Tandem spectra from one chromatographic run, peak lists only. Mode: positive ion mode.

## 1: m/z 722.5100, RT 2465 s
184.0206	9,
185.0068	3,
359.2372	31,
362.2325	4,
364.2454	100,
704.5164	15,
705.4692	3

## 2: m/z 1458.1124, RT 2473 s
690.6418	2,
691.7013	4,
692.5850	100,
706.5590	10,
766.6100	74,
767.7078	4,
768.6429	3,
780.6511	16,
875.7555	4,
949.7565	10,
1399.1837	5

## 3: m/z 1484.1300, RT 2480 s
691.7280	3,
692.5776	54,
706.6293	9,
716.5670	11,
717.6116	19,
718.6027	100,
730.6070	2,
731.6761	3,
732.6656	9,
766.6148	67,
767.6155	21,
768.5896	12,
780.6934	10,
781.7419	3,
792.6234	62,
793.6461	3,
806.6886	9,
875.6299	5,
901.6228	2,
949.7045	8,
975.7191	7,
1425.1073	11

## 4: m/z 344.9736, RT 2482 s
95.0880	4,
105.0737	4,
145.1819	3,
173.1273	4,
179.1755	4,
193.1353	5,
207.1837	4,
233.0522	99,
234.2068	4,
247.1232	4,
250.0940	4,
261.0841	11,
283.2655	11,
284.1924	3,
288.3441	35,
289.2386	29,
298.2888	14,
299.3167	8,
301.2132	6,
303.3486	5,
311.3679	3,
313.3031	100,
315.3408	3,
317.3958	5,
327.2241	73,
328.0925	10,
329.0369	4,
330.0956	8

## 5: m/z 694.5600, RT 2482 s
184.0192	100,
185.0060	34,
186.0282	16,
638.4274	13

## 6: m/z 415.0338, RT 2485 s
91.1289	2,
119.0649	100,
127.0167	7,
133.0353	5,
150.9960	2,
247.0799	3,
277.1783	7,
279.1079	2,
295.0926	28,
326.9490	58,
345.0323	4,
397.2922	3,
399.0408	3

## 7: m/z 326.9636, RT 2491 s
98.9838	1,
153.0686	1,
233.0351	2,
251.0458	1,
296.9115	1,
311.9384	2,
326.9625	100

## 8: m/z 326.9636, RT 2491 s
89.1198	3,
125.1686	3,
133.1491	16,
175.0193	10,
177.1749	11,
211.1448	5,
217.1118	4,
221.1890	7,
225.1908	5,
233.2479	3,
239.1562	7,
250.9653	100,
252.0606	10,
253.1327	7,
265.2964	4,
266.2629	4,
267.2046	7,
269.3000	4,
270.1553	5,
271.1840	34,
281.3453	14,
283.1364	6,
285.3037	3,
291.3430	3,
299.2621	3,
308.3583	20,
309.2184	61,
310.3423	8

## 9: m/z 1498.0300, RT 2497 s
705.4121	2,
706.6420	20,
716.6349	12,
718.6871	5,
732.5447	100,
740.5880	2,
742.7550	2,
746.6221	14,
766.5989	97,
767.4528	7,
780.7294	11,
782.5721	21,
792.5935	27,
793.6692	3,
794.8316	2,
806.6409	5,
808.5461	2,
915.7397	10,
949.8287	3,
975.7834	3,
976.8317	7,
1439.1038	4

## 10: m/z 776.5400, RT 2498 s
184.0231	3,
385.2769	19,
386.2722	33,
387.2629	23,
390.2684	70,
391.2575	100,
392.2656	53,
577.5331	3,
591.5430	8,
635.5433	10,
758.5707	30

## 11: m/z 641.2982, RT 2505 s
249.1743	3,
267.2078	59,
303.1770	5,
339.9801	19,
529.3765	5,
570.5224	5,
584.3536	3,
585.4220	64,
624.1915	100,
624.8107	2

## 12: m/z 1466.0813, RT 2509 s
692.7094	18,
693.6873	31,
694.6971	13,
706.6953	27,
707.6712	12,
718.6143	57,
719.6204	100,
720.6766	96,
721.6158	7,
732.6099	41,
733.6777	40,
734.6445	68,
745.7411	10,
746.6524	84,
747.6185	87,
748.7432	42,
759.6556	13,
760.7002	21,
761.7069	14,
762.7115	7,
772.6791	9,
773.6710	26,
774.6335	15,
917.7338	6,
929.7511	9,
930.6981	9,
931.7589	11,
1407.2185	22

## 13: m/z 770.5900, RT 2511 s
184.0243	76,
185.0248	18,
186.0298	6,
386.2393	5,
505.2617	4,
629.5368	22,
647.5326	11,
727.4918	100,
728.2238	4,
770.5803	3

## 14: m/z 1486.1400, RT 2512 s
692.5947	15,
693.5719	10,
694.5612	4,
717.6521	6,
718.6021	91,
719.6016	27,
720.5980	19,
732.6137	12,
733.6622	3,
734.6904	3,
742.6324	10,
743.5621	3,
744.6410	14,
766.6422	18,
767.6382	22,
768.6240	100,
769.6108	9,
770.7197	5,
780.6700	3,
781.6407	6,
782.6365	15,
792.6792	5,
793.6263	8,
794.6294	17,
808.6910	3,
901.6650	7,
951.7194	8,
1427.1289	12

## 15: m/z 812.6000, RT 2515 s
184.0195	68,
185.0156	15,
186.0161	5,
207.9487	3,
605.5785	3,
627.5701	100,
628.2761	3,
671.5895	3,
714.6215	2,
725.5404	3,
753.5350	7,
769.5880	4

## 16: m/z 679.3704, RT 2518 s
184.0211	4,
305.2937	17,
321.9877	33,
323.2960	98,
567.3961	5,
623.3997	31,
660.8636	3,
662.2918	100

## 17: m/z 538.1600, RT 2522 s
281.0083	9,
281.9901	5,
283.0144	12,
504.1273	3,
505.0941	37,
520.1511	9,
521.1195	100,
521.8436	5

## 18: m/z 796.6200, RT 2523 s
184.0470	100,
185.0314	16,
186.0306	5,
655.5805	13,
673.6003	2,
753.5296	22

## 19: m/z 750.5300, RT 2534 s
361.2694	3,
364.2444	26,
365.2455	28,
366.2492	14,
385.2670	5,
386.2675	11,
387.2596	12,
390.2593	11,
609.5308	100,
610.2968	4,
732.5489	13

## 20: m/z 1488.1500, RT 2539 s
692.7224	5,
716.6449	4,
718.6091	46,
719.6359	80,
720.6108	48,
732.6399	7,
733.6219	14,
734.7006	10,
742.6127	12,
744.6520	10,
745.7203	4,
746.6965	17,
758.6162	4,
760.7114	4,
768.6411	72,
769.6422	100,
770.6395	58,
772.6578	8,
782.6553	9,
783.6780	13,
784.6370	11,
795.6914	5,
796.6891	6,
902.7590	6,
951.7882	4,
952.7278	11,
953.7201	7,
1429.1967	14

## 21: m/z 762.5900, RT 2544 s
184.0240	100,
185.0138	26,
186.0085	11,
378.2754	4,
404.2664	4,
577.5402	3,
621.5429	2,
744.6475	2

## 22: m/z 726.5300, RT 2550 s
361.2794	16,
362.2819	31,
363.2919	23,
364.2707	72,
365.2611	100,
366.2606	55,
585.5312	3,
667.5184	3,
708.5509	35

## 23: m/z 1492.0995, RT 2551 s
718.6733	7,
719.6976	9,
720.6100	7,
731.6658	3,
732.5973	84,
733.6212	4,
734.6280	50,
744.7833	2,
745.6347	4,
746.6624	20,
747.6107	4,
748.6829	7,
758.6162	47,
759.6095	4,
760.6213	100,
761.6302	4,
771.8493	3,
772.6304	11,
773.6899	10,
774.6377	25,
785.9230	3,
786.8116	3,
788.6771	2,
915.7092	7,
917.7985	4,
941.7819	4,
943.6895	5,
1433.0325	10

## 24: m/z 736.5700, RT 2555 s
184.0253	100,
185.0109	31,
186.0130	13,
359.2614	10,
378.2600	29,
718.5688	6

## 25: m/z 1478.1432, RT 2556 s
717.7101	3,
718.6055	100,
719.6189	4,
732.6070	13,
734.5992	15,
735.6758	3,
736.7477	2,
743.6155	4,
744.6348	23,
746.7226	2,
748.6464	3,
758.6636	4,
759.6245	3,
760.6224	70,
761.6549	4,
774.6296	14,
901.7717	3,
943.6968	10,
1419.1973	9

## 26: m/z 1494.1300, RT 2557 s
733.6143	4,
734.6025	89,
735.6118	3,
748.6268	13,
759.8240	3,
760.6300	100,
761.6592	4,
762.6102	3,
774.6379	15,
917.6648	6,
943.6550	6,
1435.0881	6

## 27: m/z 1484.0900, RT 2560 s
690.7610	5,
692.5786	5,
704.6038	2,
715.9959	4,
716.6660	35,
718.6725	54,
721.5154	3,
730.6359	11,
732.8644	11,
736.7004	5,
742.6263	28,
747.8247	4,
756.6531	3,
764.3791	2,
766.6450	61,
767.6785	5,
768.6896	100,
780.6902	13,
782.6951	8,
792.6466	10,
794.6960	42,
808.7823	5,
853.6212	3,
873.5500	3,
899.6234	9,
925.6416	3,
951.6957	3,
1425.1163	11

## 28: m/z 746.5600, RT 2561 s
184.0281	100,
184.9869	11,
186.0320	3,
386.2448	5,
481.2418	3,
605.5258	11,
623.6284	4,
703.4965	66

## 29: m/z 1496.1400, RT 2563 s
734.6167	50,
735.6035	83,
736.6113	52,
748.6254	6,
749.7327	13,
750.6269	7,
760.6058	54,
761.6115	100,
762.6053	59,
763.2999	2,
774.6649	7,
775.6227	16,
776.7031	8,
918.7848	5,
919.6383	4,
943.7435	2,
944.7971	7,
945.7991	4,
1437.2202	10

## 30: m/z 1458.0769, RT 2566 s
690.6697	29,
692.6063	36,
704.6094	10,
714.6940	16,
716.6348	68,
722.5932	6,
730.7188	18,
735.6761	8,
736.6232	17,
737.6639	6,
742.7863	38,
765.6956	10,
766.7996	36,
767.4810	4,
768.6947	100,
780.6508	11,
859.8671	4,
1214.1918	12,
1399.1089	21,
1423.3270	17

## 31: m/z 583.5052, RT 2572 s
131.0377	3,
149.0795	3,
171.1041	3,
185.1521	3,
187.0794	4,
189.1107	3,
201.1441	5,
203.0968	7,
243.2014	3,
259.2756	3,
261.2420	5,
267.2006	7,
269.1967	18,
271.2276	6,
277.2255	8,
279.2354	100,
281.2101	4,
285.1931	13,
287.2013	6,
297.2255	4,
305.3005	4,
341.3094	3,
491.4945	18,
493.5875	2,
509.5171	9,
527.3779	22,
547.5453	5,
565.5375	34

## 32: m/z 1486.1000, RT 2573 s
692.6820	13,
704.7006	5,
716.5242	3,
718.6764	100,
719.6384	16,
720.6387	7,
732.5068	36,
733.4569	4,
740.7559	3,
742.7001	44,
744.6334	37,
753.7715	3,
758.6683	9,
766.6571	4,
767.8542	5,
768.6838	96,
769.6357	14,
770.4379	26,
782.7057	23,
784.7197	4,
794.8163	19,
808.8287	5,
809.7183	5,
853.7357	11,
880.0851	4,
925.7180	6,
951.8756	16,
1427.3126	27

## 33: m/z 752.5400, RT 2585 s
266.1959	2,
361.2292	16,
362.2394	24,
363.2384	16,
364.2316	58,
365.2208	77,
366.2299	39,
387.2526	17,
388.2581	37,
389.2668	26,
390.2465	65,
391.2291	100,
392.2304	57,
611.5178	18,
734.5327	52

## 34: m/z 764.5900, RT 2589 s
124.9989	2,
184.0723	100,
185.0759	44,
186.0766	44,
187.0800	11

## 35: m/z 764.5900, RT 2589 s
184.0232	100,
185.0141	50,
186.0239	53,
187.0298	13,
188.0493	2,
623.6191	9,
705.5559	4

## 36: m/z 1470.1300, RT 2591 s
734.5884	57,
735.6012	100,
736.6058	59,
748.6138	10,
749.6533	14,
750.6450	10,
917.7664	4,
918.6708	5,
919.7339	5,
1411.2122	5

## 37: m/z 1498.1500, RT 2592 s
124.9997	3,
184.0723	100,
185.0759	21,
186.0768	10

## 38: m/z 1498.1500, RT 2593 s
734.6189	25,
735.6049	63,
736.6042	91,
737.6000	66,
738.6139	22,
748.7780	2,
749.6819	9,
750.6776	11,
751.7347	13,
752.6757	7,
760.6655	20,
761.6234	63,
762.6346	100,
763.6390	71,
764.6244	28,
774.6494	2,
775.7625	9,
776.6787	16,
777.6570	11,
778.6627	4,
794.5977	2,
918.7493	2,
919.6350	5,
920.6554	6,
944.7588	4,
945.7324	4,
946.6653	7,
1439.0558	21

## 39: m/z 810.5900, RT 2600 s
184.0050	100,
185.0124	3,
625.5999	7,
626.5671	4,
627.5840	6,
749.5462	2,
750.5516	27,
751.5646	31,
793.6972	2

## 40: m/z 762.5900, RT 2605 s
184.0453	100,
185.0323	27,
186.0653	11

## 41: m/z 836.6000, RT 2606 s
184.0241	100,
185.0173	14,
186.0142	3,
651.5655	36

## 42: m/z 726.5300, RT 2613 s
337.3643	5,
361.2729	16,
362.2651	28,
363.2748	23,
364.2495	72,
365.2425	100,
366.2665	56,
390.2680	24,
546.5568	2,
585.5408	50,
586.2018	2,
667.6100	2,
708.5526	34

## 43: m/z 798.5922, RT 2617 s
184.0330	88,
184.9024	4,
412.2611	3,
613.6551	2,
615.5151	4,
657.6053	6,
675.5955	3,
739.5275	100,
740.5139	6,
755.5636	27,
756.6180	3,
781.4940	2

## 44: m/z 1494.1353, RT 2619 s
733.6646	2,
734.6034	88,
748.6080	13,
760.6133	100,
761.6500	3,
774.6464	16,
917.6063	6,
943.6987	5,
1435.2261	6

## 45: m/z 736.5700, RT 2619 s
184.0164	100,
184.9915	32,
185.9973	14,
378.2500	2

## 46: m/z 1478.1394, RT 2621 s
692.6700	5,
716.6407	2,
717.6401	5,
718.6217	100,
719.3669	3,
732.7668	12,
734.6847	11,
744.6451	19,
748.7069	2,
760.6320	73,
761.6604	6,
762.7303	3,
774.6659	14,
786.7181	3,
901.8026	2,
917.7280	3,
943.7111	8,
1419.1760	7

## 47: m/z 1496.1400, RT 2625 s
734.6279	44,
735.6093	73,
736.5785	46,
748.5713	6,
749.6906	11,
750.6807	6,
760.6475	47,
761.6199	100,
762.6235	60,
774.6735	7,
775.7071	12,
776.6816	7,
917.6990	4,
918.6851	6,
944.7887	5,
945.7350	6,
1437.1726	8

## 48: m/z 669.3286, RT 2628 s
277.2808	8,
295.2469	80,
339.9612	26,
651.0490	3,
652.2487	100

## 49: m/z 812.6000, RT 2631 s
183.9950	100,
184.9905	18,
186.0060	4,
627.5684	21,
752.5518	3

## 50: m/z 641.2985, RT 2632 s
267.1883	61,
303.2493	3,
339.9391	17,
529.4009	3,
570.5465	2,
584.4991	3,
585.3885	41,
622.8152	4,
624.1599	100,
624.9126	3

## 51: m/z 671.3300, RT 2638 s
277.2068	8,
295.2277	52,
296.3147	14,
297.2952	27,
339.9333	7,
340.9672	9,
341.9905	14,
638.1135	2,
653.0895	4,
654.2355	100

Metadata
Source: Homo sapiens
MS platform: LTQ Orbitrap Velos
Preparation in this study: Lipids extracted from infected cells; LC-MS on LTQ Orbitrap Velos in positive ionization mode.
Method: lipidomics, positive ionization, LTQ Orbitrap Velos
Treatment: icSARS-CoV infection
Strain: 2B4
Time: 12 h post-infection
Material: cells
Dose: MOI 5
Title: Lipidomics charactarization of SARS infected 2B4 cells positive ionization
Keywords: proteomics
Repository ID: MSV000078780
